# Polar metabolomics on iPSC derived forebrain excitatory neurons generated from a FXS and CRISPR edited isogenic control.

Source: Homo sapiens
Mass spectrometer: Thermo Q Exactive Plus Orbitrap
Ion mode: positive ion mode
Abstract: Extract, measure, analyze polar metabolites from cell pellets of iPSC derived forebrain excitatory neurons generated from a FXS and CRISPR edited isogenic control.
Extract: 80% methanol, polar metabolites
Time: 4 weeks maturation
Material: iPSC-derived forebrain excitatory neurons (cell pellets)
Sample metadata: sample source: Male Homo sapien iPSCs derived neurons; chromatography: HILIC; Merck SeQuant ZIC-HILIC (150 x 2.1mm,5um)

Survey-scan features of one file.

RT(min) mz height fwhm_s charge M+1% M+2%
0.07 98.072 1.6e6 13 - - -
0.07 97.076 1.1e6 112 - - -
0.07 110.072 7.5e5 13 - - -
0.07 124.087 5.2e5 74 - - -
0.22 74.097 3.8e6 7 - - -
0.29 74.097 3.8e6 7 - - -
0.39 98.072 1.5e6 13 - - -
0.73 116.071 6.2e5 7 - - -
0.75 98.072 1.5e6 35 - - -
0.75 110.072 7.8e5 35 - - -
0.75 128.954 6.3e5 73 - - -
0.90 116.071 6.2e5 23 - - -
0.90 83.061 5.3e5 29 - - -
1.02 130.159 1.1e7 36 1 9 -
1.07 74.097 4.1e6 6 - - -
1.26 116.071 6.9e5 22 - - -
1.31 110.072 7.2e5 20 - - -
1.41 98.072 1.4e6 42 - - -
1.58 88.076 2.5e6 84 - - -
1.58 116.071 6.1e5 10 - - -
1.65 74.097 3.8e6 10 - - -
1.68 118.087 1.2e7 92 - - -
1.68 168.069 3.0e6 7 - - -
1.68 112.087 1.1e6 112 - - -
1.68 95.061 6.8e5 41 - - -
1.68 130.123 5.9e5 96 - - -
1.68 124.087 5.6e5 38 - - -
1.70 237.196 9.5e5 41 1 16 -
1.72 110.072 7.4e5 13 - - -
1.75 74.097 4.6e6 55 - - -
1.75 73.077 1.6e6 63 - - -
1.75 83.061 5.0e5 13 - - -
1.80 168.069 2.2e6 7 - - -
1.85 840.574 1.4e6 7 1 49 -
1.85 812.543 1.1e6 7 1 53 -
1.85 838.559 8.6e5 7 1 47 -
1.85 814.558 6.0e5 7 1 43 -
1.85 904.590 5.9e5 7 1 57 -
1.87 627.535 1.3e6 7 1 46 -
1.87 504.324 1.2e6 9 1 29 -
1.87 750.543 1.2e6 9 1 44 -
1.87 752.558 1.1e6 11 1 45 -
1.87 790.560 8.1e5 7 1 42 42
1.89 663.454 4.8e6 9 1 44 10
1.89 768.554 2.2e6 10 1 49 24
1.89 680.480 1.9e6 9 1 44 11
1.89 766.537 1.1e6 10 1 47 -
1.89 724.528 8.4e5 11 1 49 16
1.89 794.569 6.8e5 10 1 45 -
1.89 708.511 5.7e5 7 1 41 -
1.89 538.520 5.4e5 9 1 39 -
1.89 796.584 5.4e5 11 1 48 -
1.92 810.600 4.3e6 13 1 49 -
1.92 808.585 3.6e6 14 1 51 -
1.92 836.616 9.2e5 13 1 53 -
1.92 744.553 6.6e5 17 1 42 -
1.92 834.601 5.7e5 11 1 44 -
1.92 838.630 5.5e5 13 1 45 25
1.94 786.600 6.7e6 16 1 50 -
1.94 782.569 5.6e6 14 1 47 -
1.94 784.584 3.4e6 14 1 50 -
1.94 84.509 1.2e6 6 - - -
1.94 746.569 7.6e5 16 1 49 -
1.94 718.538 5.5e5 20 1 45 -
1.94 806.569 5.1e5 11 1 53 -
1.96 760.585 2.5e7 17 1 46 13
1.96 732.554 1.7e7 16 1 44 -
1.96 758.569 1.1e7 16 1 44 -
1.96 730.538 3.8e6 14 1 48 -
1.96 780.554 1.3e6 13 1 44 -
1.96 300.199 1.2e6 9 2 31 -
1.96 226.180 8.6e5 11 1 11 -
1.96 81.394 8.1e5 16 - - -
1.96 84.621 5.3e5 14 - - -
1.96 84.285 5.3e5 14 - - -
1.96 754.537 5.2e5 14 1 55 -
1.99 734.569 1.2e7 23 1 43 10
1.99 393.286 3.7e6 10 1 20 -
1.99 706.538 3.5e6 16 1 41 10
1.99 449.312 3.5e6 10 1 25 3
1.99 338.341 2.3e6 11 1 23 -
1.99 376.259 2.3e6 11 1 27 -
1.99 444.332 2.0e6 11 1 25 -
1.99 756.553 1.8e6 14 1 48 -
1.99 488.358 1.3e6 10 1 28 -
1.99 704.523 1.2e6 13 1 36 -
1.99 81.618 5.5e5 20 - - -
1.99 532.384 5.4e5 10 1 28 -
1.99 728.522 5.1e5 13 1 38 -
2.01 400.305 1.9e6 11 1 23 -
2.01 356.279 1.6e6 10 1 22 -
2.01 415.211 1.3e6 11 1 27 -
2.01 330.227 5.2e5 11 - - -
2.01 383.279 5.0e5 10 - - -
2.04 432.238 3.9e6 11 1 28 5
2.04 119.049 2.0e6 13 1 10 -
2.04 118.065 9.0e5 13 - - -
2.04 237.112 7.3e5 11 - - -
2.06 387.180 3.1e7 11 1 24 4
2.06 404.206 9.1e6 11 1 26 4
